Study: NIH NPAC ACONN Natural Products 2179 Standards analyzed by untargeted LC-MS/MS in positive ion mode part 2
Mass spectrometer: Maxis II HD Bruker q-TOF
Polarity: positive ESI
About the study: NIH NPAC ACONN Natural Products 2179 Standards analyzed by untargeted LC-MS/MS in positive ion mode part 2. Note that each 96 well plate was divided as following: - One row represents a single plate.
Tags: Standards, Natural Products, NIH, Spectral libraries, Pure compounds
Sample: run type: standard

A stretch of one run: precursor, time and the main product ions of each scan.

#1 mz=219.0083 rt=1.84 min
strong (>30%): 143.983 159.006
medium (5-30%): 97.008 99.001 108.066 111.043 140.998 145.981 158.954 160.964 161.003 161.993 172.956 184.943 201.003 219.008
weak (<5%): 104.974 105.070 110.981 125.972 126.999 130.032 135.966 141.040 141.988 143.926 144.971 150.951 152.946 156.954 156.972 158.100 164.007 176.980 179.015 185.070

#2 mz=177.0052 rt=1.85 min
strong (>30%): 95.009 104.014
medium (5-30%): 86.002 86.994 87.995 96.003 97.005 105.012 107.997 116.005 117.003 117.999 125.011 126.007 146.006 147.004
weak (<5%): 76.995 77.995 79.019 90.982 91.053 95.979 97.995 99.005 99.937 103.956 106.012 107.000 108.994 137.006 156.977 174.984

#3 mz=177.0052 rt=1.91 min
strong (>30%): 86.002 95.008 104.014
medium (5-30%): 76.998 86.996 96.006 105.013 108.992 116.005 117.003 118.001 126.010 146.006 147.005
weak (<5%): 69.992 74.973 77.993 79.020 87.987 87.997 88.985 91.050 96.981 97.004 98.898 99.004 102.943 107.000 108.000 110.989 118.996 125.010 128.008 136.962 138.955 174.986

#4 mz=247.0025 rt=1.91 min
strong (>30%): 143.011 159.006 171.905 186.927 187.001
medium (5-30%): 90.904 97.007 109.978 125.003 125.973 126.923 140.994 143.983 153.894 168.916 168.991 171.977 189.915 204.941
weak (<5%): 86.971 87.905 92.900 105.038 108.140 118.912 127.988 128.925 143.940 155.889 158.876 173.019 175.100 177.016 188.006 204.963 247.004

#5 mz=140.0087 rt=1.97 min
strong (>30%): 78.996 97.007 99.001 124.961
medium (5-30%): 76.011 80.991 85.007 88.985 89.950 90.985 95.996 96.985 98.942 98.965 105.011 107.961 108.970 109.015 110.008 118.994 119.016 122.954 122.968 125.972 140.008

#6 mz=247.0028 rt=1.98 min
strong (>30%): 125.001 143.013 159.007 168.917 168.989 171.903 186.927 187.001
medium (5-30%): 90.902 97.007 99.004 104.015 108.914 109.977 125.975 140.994 143.982 153.892 161.997 189.914 204.940
weak (<5%): 74.931 78.994 93.989 118.911 122.999 126.922 143.957 149.974 155.891 170.002 170.903 172.897 173.875 173.907 213.111

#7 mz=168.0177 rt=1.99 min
strong (>30%): 100.000 101.997 108.016 109.006
medium (5-30%): 70.095 79.002 87.015 87.912 88.009 92.987 96.006 96.030 97.008 99.006 101.001 102.967 102.996 109.998 111.003 120.976 131.004 133.972 138.017 138.994 139.993 140.107 150.950 152.001 155.022 158.949
weak (<5%): 91.081 91.982 98.955 99.977 117.009 142.021

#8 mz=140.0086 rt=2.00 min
strong (>30%): 97.006 99.002 125.001
medium (5-30%): 78.994 80.992 88.988 100.994 101.994 103.949 104.001 107.946 109.942 110.005 110.987 111.003 117.013 119.013 122.972 124.963 125.033 125.972 127.948 136.975

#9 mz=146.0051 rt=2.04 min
strong (>30%): 72.936 86.992 90.949 95.010 95.999 104.013 134.917
medium (5-30%): 70.956 77.983 78.013 78.975 85.992 88.001 88.968 88.991 89.913 95.957 97.001 98.954 108.958 116.907 118.009 118.926 125.998 136.915 138.933
weak (<5%): 71.927 88.914 91.943 101.937 116.003 117.090 139.921

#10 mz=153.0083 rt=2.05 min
strong (>30%): 78.997 97.006 140.980 141.016
medium (5-30%): 78.010 79.021 87.907 88.992 96.985 101.017 104.963 106.969 108.989 109.012 110.018 116.004 118.016 120.988 122.963 123.008 138.951 138.999 141.987
weak (<5%): 77.019 80.000 101.052 101.105 104.993 114.001 115.016 116.998 124.986 126.995 132.018 136.967 150.963

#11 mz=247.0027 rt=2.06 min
strong (>30%): 143.010 159.007 168.915 168.990 171.905 186.927 187.002
medium (5-30%): 90.902 125.002 125.968 126.922 140.995 143.983 153.892 189.915 204.936
weak (<5%): 92.903 96.994 103.982 108.916 113.020 118.904 123.004 127.990 138.992 141.018 150.950 157.000 158.101 160.013 168.088 169.922 172.030 172.884 185.007 203.066

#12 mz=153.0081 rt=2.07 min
strong (>30%): 78.995 97.007
medium (5-30%): 72.924 79.020 100.893 101.012 104.994 105.968 109.012 110.017 118.015 122.969 123.006 123.977 127.000 139.001 140.979 141.014 141.987
weak (<5%): 86.936 89.895 90.975 91.948 92.008 96.973 102.014 104.964 108.990 115.004 116.998 118.985 120.002 125.952 125.992 132.013 138.966

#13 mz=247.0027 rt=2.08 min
strong (>30%): 143.982 159.006 168.991 171.903 186.927 187.002
medium (5-30%): 90.903 99.002 108.913 117.013 125.001 140.994 143.010 153.892 168.916 189.915 204.936
weak (<5%): 78.998 105.032 105.066 125.973 139.053 148.081 153.965 157.010 160.013 161.991 166.994 170.901 171.984 180.077 186.881 187.928 221.907 229.049 247.003

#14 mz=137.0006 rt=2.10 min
strong (>30%): 77.985 86.002 86.992 95.008 95.998 104.014
medium (5-30%): 87.996 94.977 96.997 99.004 101.998 103.988 107.000 116.006 125.013
weak (<5%): 78.010 87.928 88.093 88.935 97.039 102.918 103.925 105.017 105.938 108.004 117.999 120.956 134.919 134.971

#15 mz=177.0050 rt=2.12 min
strong (>30%): 86.004 95.008 104.014
medium (5-30%): 76.998 86.997 87.997 96.007 97.001 105.009 108.995 116.004 117.004 117.999 125.010 126.008 146.006 147.005
weak (<5%): 76.949 77.988 88.929 89.998 91.053 99.119 106.008 107.995 109.979 115.948 136.996 148.005 156.974 159.008 174.981

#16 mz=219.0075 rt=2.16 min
strong (>30%): 140.996 143.983 159.005
medium (5-30%): 97.006 99.004 122.980 132.910 134.952 158.950 168.946 219.011
weak (<5%): 99.998 110.985 111.006 113.017 118.011 120.982 125.919 129.009 135.045 145.085 145.977 147.056 150.990 151.016 151.930 152.022 152.974 155.031 161.006 161.995 163.039 176.979 177.018 177.055 213.060

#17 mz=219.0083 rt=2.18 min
strong (>30%): 143.983 159.007
medium (5-30%): 95.013 99.003 105.049 108.017 117.013 122.986 125.972 129.074 134.957 137.047 140.991 143.927 144.970 150.950 155.084 158.912 158.955 201.002 203.985 219.011
weak (<5%): 79.010 100.941 110.009 116.983 121.099 121.916 138.947 151.022 160.009 161.990 162.981 173.040 204.978 207.764

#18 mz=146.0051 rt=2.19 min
strong (>30%): 72.935 90.946 95.008 96.000 104.015 134.918
medium (5-30%): 70.958 85.997 88.937 90.907 103.995 107.003 107.953 108.957 116.003 116.909 116.993 117.909 118.909 120.941 121.904 123.992 124.935 125.958 126.924 126.965 127.973 132.904 132.932 135.921 136.931 137.942 140.921

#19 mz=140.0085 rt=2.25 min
strong (>30%): 78.995 80.991 97.007 99.004 124.963 131.998
medium (5-30%): 75.972 80.049 88.989 90.986 106.952 108.970 108.995 116.962 118.995 125.002 125.974

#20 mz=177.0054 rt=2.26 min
strong (>30%): 95.008 104.013
medium (5-30%): 76.997 86.002 86.999 87.997 96.006 97.004 105.011 107.002 116.005 117.004 117.999 125.011 126.009 146.007 147.005
weak (<5%): 77.989 91.056 97.998 99.991 103.098 106.016 108.000 113.019 118.996 138.971 159.003 174.987

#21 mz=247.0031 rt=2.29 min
strong (>30%): 143.012 143.982 159.006 168.917 168.993 171.904 186.927 187.000
medium (5-30%): 79.022 90.903 90.984 108.911 117.068 125.001 125.970 128.061 131.050 140.997 145.070 153.894 173.060 186.899 189.914 203.073 205.049
weak (<5%): 118.975 119.009 133.062 157.065 160.053 173.901 177.014 188.922 201.057 204.075 204.936

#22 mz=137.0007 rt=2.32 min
strong (>30%): 77.988 86.991 95.008 95.998 104.013
medium (5-30%): 76.984 76.999 86.002 87.995 97.005 101.997 109.984 115.999 116.999 125.009
weak (<5%): 75.068 86.935 89.012 102.950 103.927 105.003 106.999 134.940

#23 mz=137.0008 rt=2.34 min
strong (>30%): 77.987 86.003 86.993 95.009 95.998 104.014
medium (5-30%): 79.024 86.960 87.925 97.005 102.951 105.006 107.048 109.893 116.004 120.967 125.010
weak (<5%): 76.997 78.978 80.011 86.077 86.895 92.859 94.977 105.945 118.953

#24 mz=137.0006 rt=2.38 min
strong (>30%): 77.986 86.992 95.009 95.998 104.012
medium (5-30%): 81.068 86.004 97.000 99.007 108.010 116.004 120.963 125.011
weak (<5%): 78.010 79.021 86.106 86.880 87.922 87.996 88.995 93.895 94.970 97.058 102.954 108.978 117.007

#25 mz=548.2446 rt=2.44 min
strong (>30%): 228.062 274.071 420.220 438.228 466.224 484.236 512.232 530.242 548.241
medium (5-30%): 108.082 125.095 157.097 165.055 183.115 190.049 191.065 202.049 205.077 229.061 230.078 244.078 256.063 277.137 292.096 386.123 400.262 401.207 421.217 423.440 439.221 439.264 453.186 456.245 485.241 502.256 531.245

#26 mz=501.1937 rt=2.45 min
strong (>30%): 501.200
medium (5-30%): 147.092 177.066 243.087 254.105 269.128 279.112 280.115 281.135 282.134 294.123 295.144 296.140 307.102 322.123 323.124 366.135 403.185 458.191 484.175
weak (<5%): 135.092 150.057 152.069 159.094 248.068 265.094 267.117 293.119 297.143 308.109 308.132 309.110 324.134 367.139 381.151 393.159

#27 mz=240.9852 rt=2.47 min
strong (>30%): 84.960 102.970 162.974 180.982
medium (5-30%): 79.019 79.055 85.062 92.063 109.064 115.050 115.959 120.980 121.105 122.101 124.989 129.039 134.978 141.970 164.077 168.962 172.076 180.940 181.085 191.064 196.019 198.992 223.066
weak (<5%): 120.939 125.983 133.099 147.950 155.025 183.099 190.077

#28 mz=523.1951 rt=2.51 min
strong (>30%): 149.095 233.080 309.150 355.157 381.169 427.177 428.183
medium (5-30%): 79.019 107.085 123.116 159.081 175.075 177.091 185.092 207.115 211.109 213.126 223.109 225.126 251.143 253.161 257.118 261.121 281.157 299.161 305.099 311.167 323.164 327.163 337.140 337.182 355.196 356.165 382.177 383.188 409.167

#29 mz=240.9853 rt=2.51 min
strong (>30%): 84.958 162.975 180.984 198.994
medium (5-30%): 87.030 91.055 95.008 102.971 105.043 107.086 115.056 120.978 129.038 134.981 136.031 141.022 147.030 147.080 156.999 168.079 169.014 171.006 171.039 181.072 182.082 185.075 189.041 192.030 194.034 196.039 197.012 213.041 215.020 229.074 231.044 233.070

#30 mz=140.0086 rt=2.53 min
strong (>30%): 80.993 88.993 97.008 99.002 124.964
medium (5-30%): 78.986 78.995 79.979 80.062 81.016 108.046 108.074 108.988 117.011 118.994 125.001 127.930 127.947

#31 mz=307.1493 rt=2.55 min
strong (>30%): 159.009 170.956 186.926 307.153
medium (5-30%): 74.929 107.076 121.014 139.031 158.926 161.001 168.040 168.076 168.956 169.039 171.014 171.904 172.074 179.077 186.073 188.965 190.124 193.028 197.769 203.149 204.998 218.091 226.083 228.088 241.069 242.078 246.933 285.157 289.102 289.131 295.083

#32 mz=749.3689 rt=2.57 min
strong (>30%): 247.150 265.158 283.168 419.262 437.270
medium (5-30%): 131.085 161.096 175.111 225.127 237.164 241.158 255.175 266.164 267.177 275.181 284.172 291.175 301.179 391.262 401.248 420.261 438.274 455.279 473.286 491.306 653.353
weak (<5%): 107.086 133.103 215.140 219.116 223.148 285.178 402.246 445.214 446.238 749.366

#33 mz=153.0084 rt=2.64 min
strong (>30%): 97.006
medium (5-30%): 77.035 78.995 81.016 91.060 92.006 93.035 93.954 101.014 104.995 105.040 108.992 109.010 110.016 114.993 122.973 123.008 132.011 139.002 140.976 141.013 141.047 141.989
weak (<5%): 74.931 79.053 88.994 90.998 104.959 108.958 111.024 116.047 118.982 119.910 125.955 134.915 150.951

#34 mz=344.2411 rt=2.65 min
strong (>30%): 284.221 344.244
medium (5-30%): 70.064 79.022 87.043 98.061 266.210 285.227
weak (<5%): 79.052 81.071 85.063 86.062 91.053 94.963 95.083 105.069 109.943 120.001 122.997 126.993 134.989 137.093 143.088 149.097 150.102 177.053 181.164 182.157 193.006 204.026 227.063 263.211 275.190 284.037 302.217 312.126

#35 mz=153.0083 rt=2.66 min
strong (>30%): 79.020 97.006 118.015 140.979
medium (5-30%): 74.931 78.997 88.992 90.949 92.998 99.008 101.012 104.971 104.995 106.990 108.973 108.990 109.010 110.020 123.006 125.962 132.011 134.900 139.001 139.998 141.016 143.968
weak (<5%): 101.040 120.986 122.969 125.000 141.989 145.817

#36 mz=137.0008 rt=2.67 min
strong (>30%): 77.987 86.003 86.992 95.008 95.997 104.014
medium (5-30%): 76.998 78.996 83.953 86.967 87.993 95.083 97.003 101.027 102.950 116.006
weak (<5%): 73.980 76.982 78.981 79.021 88.886 89.953 89.976 96.023 99.002 100.938 103.987 105.013 105.939 106.999 107.995 116.993 118.947 118.987 120.961

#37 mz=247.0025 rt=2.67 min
strong (>30%): 143.012 143.983 153.893 159.006 171.906 186.926 187.001 189.913
medium (5-30%): 90.904 108.912 125.001 140.995 157.011 168.918 168.990 170.916 204.937
weak (<5%): 78.999 105.917 109.973 118.908 124.929 127.984 128.923 145.985 155.901 157.077 162.052 166.992 169.994 171.001 173.905 177.019 194.916 213.005 236.983

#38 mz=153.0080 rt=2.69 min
strong (>30%): 78.995 97.008
medium (5-30%): 79.020 79.048 88.992 101.015 104.995 110.021 110.987 116.910 118.015 120.943 120.989 122.970 123.008 128.994 129.991 138.995 140.978 141.016 141.984
weak (<5%): 90.976 104.955 106.957 108.957 116.994 123.978 125.958 150.963

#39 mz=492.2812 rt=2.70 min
strong (>30%): 130.064 492.288
medium (5-30%): 131.068 132.082 345.213 432.262 457.261 474.275
weak (<5%): 118.064 133.065 133.085 135.081 159.091 162.092 174.091 175.098 180.098 185.073 187.087 200.102 218.112 234.120 266.152 268.171 270.176 284.165 286.174 298.180 311.178 315.199 326.171 343.201 415.238 438.260 439.231 458.252

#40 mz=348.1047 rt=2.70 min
strong (>30%): 105.034 155.032
medium (5-30%): 71.009 77.037 105.072 106.079 107.085 121.026 121.062 128.064 143.087 145.030 146.063 151.012 159.077 169.051 171.111 173.078 174.055 176.048 177.038 209.103 233.951 242.110 245.080 252.082 255.071 257.064 270.082 272.091 273.074 273.096 280.316 287.063 298.069 310.123
